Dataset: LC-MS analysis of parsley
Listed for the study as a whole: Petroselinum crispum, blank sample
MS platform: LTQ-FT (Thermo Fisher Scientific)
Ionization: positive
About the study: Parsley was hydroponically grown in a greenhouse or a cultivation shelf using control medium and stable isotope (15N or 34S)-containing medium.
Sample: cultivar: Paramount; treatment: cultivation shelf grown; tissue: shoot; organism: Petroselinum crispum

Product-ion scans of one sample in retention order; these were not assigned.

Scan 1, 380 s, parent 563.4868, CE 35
197.0358:37
255.1547:19
281.1546:35
312.8818:100

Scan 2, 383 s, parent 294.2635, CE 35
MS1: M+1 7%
249.0945:100
252.9135:20
276.1421:7

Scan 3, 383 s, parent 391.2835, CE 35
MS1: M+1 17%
148.9606:100
149.9973:53
166.9865:12
167.8653:8
274.9818:11
279.8622:36
286.2957:6
301.9347:6
302.9786:8
346.7012:10
347.6992:12
351.0622:16
373.8282:7
375.4130:9

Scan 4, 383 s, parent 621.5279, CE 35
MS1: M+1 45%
574.6525:55
603.2627:100

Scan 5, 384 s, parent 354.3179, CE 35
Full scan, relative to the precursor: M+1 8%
294.9158:4
311.3493:4
313.2093:73
326.4069:100
331.1112:67
337.1626:12

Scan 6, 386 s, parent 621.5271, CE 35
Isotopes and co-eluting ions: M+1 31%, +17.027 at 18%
297.0253:72
313.1216:94
580.8261:100

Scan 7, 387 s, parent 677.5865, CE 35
445.3886:79
651.5814:58
658.6992:100

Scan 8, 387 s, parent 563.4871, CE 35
197.0042:32
254.7879:73
313.0119:100
422.6713:29
545.0707:34
546.6739:29
551.9481:32

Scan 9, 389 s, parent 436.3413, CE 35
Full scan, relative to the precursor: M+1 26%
390.0396:5
391.2511:27
392.1685:100
419.3742:7

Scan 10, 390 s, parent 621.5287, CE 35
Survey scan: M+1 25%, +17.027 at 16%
313.2429:61
370.2292:90
505.6636:85
591.3311:100
600.2567:71

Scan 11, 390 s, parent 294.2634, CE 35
249.1484:100
252.8431:20
253.8751:7
276.0881:5

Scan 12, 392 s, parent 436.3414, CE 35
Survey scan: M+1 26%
133.1663:5
148.0474:4
228.2760:7
325.3966:4
392.1120:100
415.2903:5
418.7401:9
419.3972:4
420.2681:7
425.2506:6

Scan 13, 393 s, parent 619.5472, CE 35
311.3906:38
367.3900:92
467.4328:41
601.8917:100

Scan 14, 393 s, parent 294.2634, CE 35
249.0817:100
252.8825:13
253.8995:7
275.8912:5

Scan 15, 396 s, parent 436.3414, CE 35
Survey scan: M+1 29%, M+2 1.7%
137.1286:5
325.3365:5
349.2122:6
373.8239:5
391.1734:23
392.1464:100
395.9576:5
401.9007:7
413.9295:5
419.2582:11
421.8961:5

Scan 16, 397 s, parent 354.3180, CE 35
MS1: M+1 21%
313.2886:100
326.3993:98
331.0842:62
335.9340:13
336.9724:5

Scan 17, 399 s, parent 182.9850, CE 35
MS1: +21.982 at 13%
141.8154:100

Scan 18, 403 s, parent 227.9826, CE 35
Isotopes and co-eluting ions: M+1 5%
186.8900:100
210.1336:5

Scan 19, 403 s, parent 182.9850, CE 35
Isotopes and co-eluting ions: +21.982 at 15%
104.9624:42
123.0748:18
136.8839:10
138.9141:32
155.1371:8
159.8081:100
165.1357:43

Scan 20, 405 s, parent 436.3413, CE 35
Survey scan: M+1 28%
391.0145:100

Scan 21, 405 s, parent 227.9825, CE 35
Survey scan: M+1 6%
186.8692:100

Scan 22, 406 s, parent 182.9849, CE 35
141.8318:100

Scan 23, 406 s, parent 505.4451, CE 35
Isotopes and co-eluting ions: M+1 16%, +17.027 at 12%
176.2175:17
255.1204:100
283.2415:10
313.1854:46
371.3447:35
391.0949:14
401.3246:8
459.1491:18

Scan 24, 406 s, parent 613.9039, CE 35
515.3575:71
567.8267:100
596.3286:63

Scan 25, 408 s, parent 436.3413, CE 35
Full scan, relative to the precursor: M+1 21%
391.0326:100

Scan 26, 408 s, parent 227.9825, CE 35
186.8508:100

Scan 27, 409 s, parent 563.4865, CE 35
251.1232:52
255.0640:87
313.3365:28
327.2714:26
363.3723:28
389.1285:33
435.5157:26
480.3883:36
488.8553:31
522.4576:38
537.9625:28
544.7991:100
545.6138:48
555.9136:65

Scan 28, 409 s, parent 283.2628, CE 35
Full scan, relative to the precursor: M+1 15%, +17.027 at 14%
88.8862:41
94.9367:10
132.9889:52
135.1355:6
137.1730:7
152.9467:5
165.1168:9
177.0569:36
185.1775:8
239.1503:7
241.7270:29
247.2704:33
265.2720:100
267.1709:21

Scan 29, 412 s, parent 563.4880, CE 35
197.1532:25
359.3336:58
389.2314:30
533.8123:100
534.4132:25
544.9174:82
545.7811:42

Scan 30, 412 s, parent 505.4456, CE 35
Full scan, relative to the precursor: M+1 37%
219.2426:32
255.2285:78
313.1671:100
371.2390:28
464.6703:38
477.5280:56
490.7535:28

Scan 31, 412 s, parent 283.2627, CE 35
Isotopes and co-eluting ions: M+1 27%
88.9456:24
95.0644:8
132.9278:27
177.0236:58
184.9974:8
195.1815:13
213.1073:7
221.1152:9
237.0809:10
241.0801:19
242.0024:17
247.2608:34
265.3100:100
267.0302:17

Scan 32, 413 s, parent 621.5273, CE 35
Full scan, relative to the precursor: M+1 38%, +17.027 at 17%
370.2131:100
371.3708:36
507.6605:49
590.7409:88

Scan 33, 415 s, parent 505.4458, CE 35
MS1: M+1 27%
311.2216:88
313.1414:53
362.1403:69
403.2054:29
417.0715:73
428.1260:41
435.3605:61
487.2660:100

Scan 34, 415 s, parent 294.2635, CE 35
248.9955:100
252.8646:19
253.8173:5

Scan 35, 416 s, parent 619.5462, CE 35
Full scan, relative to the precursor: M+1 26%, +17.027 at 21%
202.9509:85
369.6136:100
456.1413:70

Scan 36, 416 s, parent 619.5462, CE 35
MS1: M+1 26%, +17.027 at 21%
232.8269:82
367.1113:82
534.4553:100

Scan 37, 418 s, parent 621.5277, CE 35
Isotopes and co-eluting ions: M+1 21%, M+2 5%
463.1442:84
497.7858:100
579.8912:60

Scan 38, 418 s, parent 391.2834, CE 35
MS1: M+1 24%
148.9708:100
150.0795:80
261.7303:28
278.8846:14
280.2072:32
314.7128:9
345.9431:14
350.2031:13
368.4308:12
371.3109:16
376.9700:14

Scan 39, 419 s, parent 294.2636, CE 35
249.1538:100
253.0148:8

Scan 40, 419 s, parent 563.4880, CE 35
255.1895:32
313.3354:100
370.0150:25
371.0402:16
433.0019:13
544.8598:25

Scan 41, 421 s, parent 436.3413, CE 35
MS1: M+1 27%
165.0925:4
187.0689:5
391.1750:24
392.1180:100
409.6676:10
417.9447:5

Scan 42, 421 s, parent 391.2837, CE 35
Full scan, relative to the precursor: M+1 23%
149.0071:100
149.9446:31
166.9398:24
167.9134:8
261.7384:9
278.8913:16
279.8953:59
303.0108:8
320.7575:8
332.8630:7
357.0090:9
372.0639:10
373.8688:11
381.7004:6

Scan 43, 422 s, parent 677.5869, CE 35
659.6716:100

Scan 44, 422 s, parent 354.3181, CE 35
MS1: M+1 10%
295.3246:6
313.2278:100
331.0839:37

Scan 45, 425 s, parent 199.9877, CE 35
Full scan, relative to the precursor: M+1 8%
158.8918:100
182.1127:4

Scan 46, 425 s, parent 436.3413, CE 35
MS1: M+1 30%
154.0794:5
348.9810:6
371.3698:6
382.7132:7
392.2326:100
395.9989:10
409.9500:5
419.1367:15

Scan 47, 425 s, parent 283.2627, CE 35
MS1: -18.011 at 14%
88.9135:30
121.0683:11
122.9213:7
133.0505:49
157.1438:10
170.9667:8
177.0582:61
191.2465:7
195.1062:15
241.0545:12
241.9720:31
247.2125:52
265.2407:100
267.0476:26

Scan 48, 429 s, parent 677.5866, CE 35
368.9349:60
635.3625:82
655.7261:100

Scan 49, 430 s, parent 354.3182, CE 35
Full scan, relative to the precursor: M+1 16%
309.2508:6
310.0837:6
313.2648:100
331.0790:56
333.0749:5

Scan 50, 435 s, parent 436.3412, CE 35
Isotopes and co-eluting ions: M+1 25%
390.3891:8
391.0233:100

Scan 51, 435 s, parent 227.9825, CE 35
186.9628:100

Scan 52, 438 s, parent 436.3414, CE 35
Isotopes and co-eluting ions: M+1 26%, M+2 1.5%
391.0183:100

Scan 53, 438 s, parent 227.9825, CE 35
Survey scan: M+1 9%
186.8786:100

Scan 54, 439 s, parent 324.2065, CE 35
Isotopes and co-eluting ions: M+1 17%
212.0898:4
268.1586:100
269.1704:60

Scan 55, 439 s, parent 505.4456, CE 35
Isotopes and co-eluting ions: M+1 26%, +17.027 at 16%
311.3105:46
313.2254:100
371.2673:23
395.3614:23
407.1072:25
433.3456:32
459.0556:13
460.0456:27

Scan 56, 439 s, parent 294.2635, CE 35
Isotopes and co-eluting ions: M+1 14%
249.1201:100
252.9315:16
253.9745:7

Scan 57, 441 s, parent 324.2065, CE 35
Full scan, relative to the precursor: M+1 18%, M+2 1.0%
268.1288:100
269.1803:52

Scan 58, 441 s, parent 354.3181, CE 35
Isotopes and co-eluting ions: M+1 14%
295.2442:6
312.0267:5
313.3398:100
331.1282:65
336.2969:11

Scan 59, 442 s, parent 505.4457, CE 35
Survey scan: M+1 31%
233.1150:24
253.9733:24
255.3175:17
281.1566:28
313.0491:100
381.4549:31
387.0994:19
447.1068:22
462.0314:24
463.9897:33

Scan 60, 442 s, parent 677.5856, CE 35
291.3436:57
631.1429:100
669.1688:62

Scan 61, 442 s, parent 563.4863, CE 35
311.9833:55
313.1395:100
329.2703:38
369.9509:58
382.4192:58
504.7682:66
532.6841:58
535.4067:62
540.9938:58
546.3542:46
552.9136:62

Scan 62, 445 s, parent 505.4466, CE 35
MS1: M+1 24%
255.0833:15
283.1788:19
313.0056:100
435.4611:18
460.4640:16
486.9310:40
488.1565:25

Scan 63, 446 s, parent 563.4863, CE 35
255.1421:54
313.3779:100
325.3891:38
327.6609:29
371.1997:41
540.8636:32
544.9942:43

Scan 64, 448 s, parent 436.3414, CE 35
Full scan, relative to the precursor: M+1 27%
133.1454:4
283.2551:5
391.4413:27
392.2197:100
419.4001:12

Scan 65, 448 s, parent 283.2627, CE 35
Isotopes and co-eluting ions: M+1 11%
88.9221:27
95.0483:8
96.9803:6
132.9607:45
135.0200:7
148.9626:6
177.0766:46
195.1207:12
207.1746:8
221.0306:13
239.1415:8
241.9276:24
265.2062:100
267.1115:31

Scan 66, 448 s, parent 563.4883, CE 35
254.8086:71
313.1801:80
325.2336:44
438.0491:53
521.8576:44
544.9039:100

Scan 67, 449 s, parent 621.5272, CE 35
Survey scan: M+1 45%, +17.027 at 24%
580.4133:100

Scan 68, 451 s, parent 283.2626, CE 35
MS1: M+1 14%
88.9163:19
132.9390:25
135.0682:7
149.0176:14
177.1193:17
185.1446:5
195.1468:7
237.0162:8
242.0127:21
247.2515:15
255.1171:7
265.0637:100
265.9533:5
267.0694:26

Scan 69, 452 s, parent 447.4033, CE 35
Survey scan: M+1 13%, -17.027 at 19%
187.0165:33
295.0935:43
385.8295:34
406.1124:55
418.6776:46
430.2930:36
438.4780:100

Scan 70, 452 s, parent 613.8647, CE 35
482.7382:75
581.9804:71
595.4459:100

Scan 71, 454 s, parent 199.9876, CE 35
158.8928:100
182.1333:4

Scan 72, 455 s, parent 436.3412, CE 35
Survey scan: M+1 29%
149.0413:8
347.1882:4
390.9841:19
392.1146:100
407.9204:5

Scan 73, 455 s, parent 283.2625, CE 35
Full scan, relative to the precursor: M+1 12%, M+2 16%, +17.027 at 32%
88.9173:20
94.8967:14
133.0276:37
148.9515:13
151.0474:9
177.0865:53
187.0781:8
195.1611:9
221.0525:13
241.9288:13
247.1833:57
265.2644:100
267.1089:26
268.1678:12

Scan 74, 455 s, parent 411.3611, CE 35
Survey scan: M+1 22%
134.9598:13
163.0332:11
191.2087:8
199.0148:16
203.1604:15
229.2712:11
233.2064:10
279.3246:13
295.1642:13
331.9328:10
353.1299:8
368.0579:8
369.8194:14
393.3707:100

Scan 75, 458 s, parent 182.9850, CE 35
141.8311:100

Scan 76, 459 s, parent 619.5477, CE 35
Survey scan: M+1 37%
339.2654:51
578.3160:35
601.2762:100

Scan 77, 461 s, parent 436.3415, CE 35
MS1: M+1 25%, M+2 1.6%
391.1013:100

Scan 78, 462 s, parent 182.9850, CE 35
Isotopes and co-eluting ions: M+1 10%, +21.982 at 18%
141.8128:100

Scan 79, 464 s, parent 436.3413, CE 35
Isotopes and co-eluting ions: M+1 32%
148.9879:5
260.7969:5
390.4401:9
391.1679:100

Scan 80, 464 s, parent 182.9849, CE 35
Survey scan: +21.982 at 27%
141.8503:100

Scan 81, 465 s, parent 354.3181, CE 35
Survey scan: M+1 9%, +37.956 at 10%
295.1780:7
313.2473:100
326.3560:72
331.1485:58

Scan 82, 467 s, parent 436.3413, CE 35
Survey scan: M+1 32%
391.1268:100

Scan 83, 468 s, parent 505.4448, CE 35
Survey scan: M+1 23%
254.8897:100
317.0679:22
390.8218:33
403.0808:25
464.9413:20
487.0345:12

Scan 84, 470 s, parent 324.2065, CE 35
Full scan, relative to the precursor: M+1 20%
212.0778:4
268.1767:100
269.2333:62

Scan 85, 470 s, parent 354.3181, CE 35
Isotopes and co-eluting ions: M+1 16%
295.2013:9
313.3039:100
331.1175:39

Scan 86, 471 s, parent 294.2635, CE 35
249.0471:100
253.0075:14
254.0205:8
275.7557:10

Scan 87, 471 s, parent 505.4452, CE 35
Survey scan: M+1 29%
168.9279:51
176.8438:71
196.8713:51
227.1219:75
254.9121:43
469.4466:100
487.0788:95

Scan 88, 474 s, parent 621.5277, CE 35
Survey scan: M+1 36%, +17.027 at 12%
255.2175:93
558.2867:93
589.0162:72
591.3492:100

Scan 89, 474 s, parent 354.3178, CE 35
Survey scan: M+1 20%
313.1666:100
331.1851:48
336.1730:4

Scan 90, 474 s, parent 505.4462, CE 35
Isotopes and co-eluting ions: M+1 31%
158.8728:34
255.3161:38
310.3204:100
312.1766:57
313.1403:94
463.8742:38
477.1426:27
484.4690:35
487.0683:35
496.4294:43

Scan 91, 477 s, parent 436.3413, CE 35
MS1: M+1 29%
295.1049:4
332.9212:5
391.3264:38
392.1676:100
419.9789:4
423.0253:9
428.9957:5
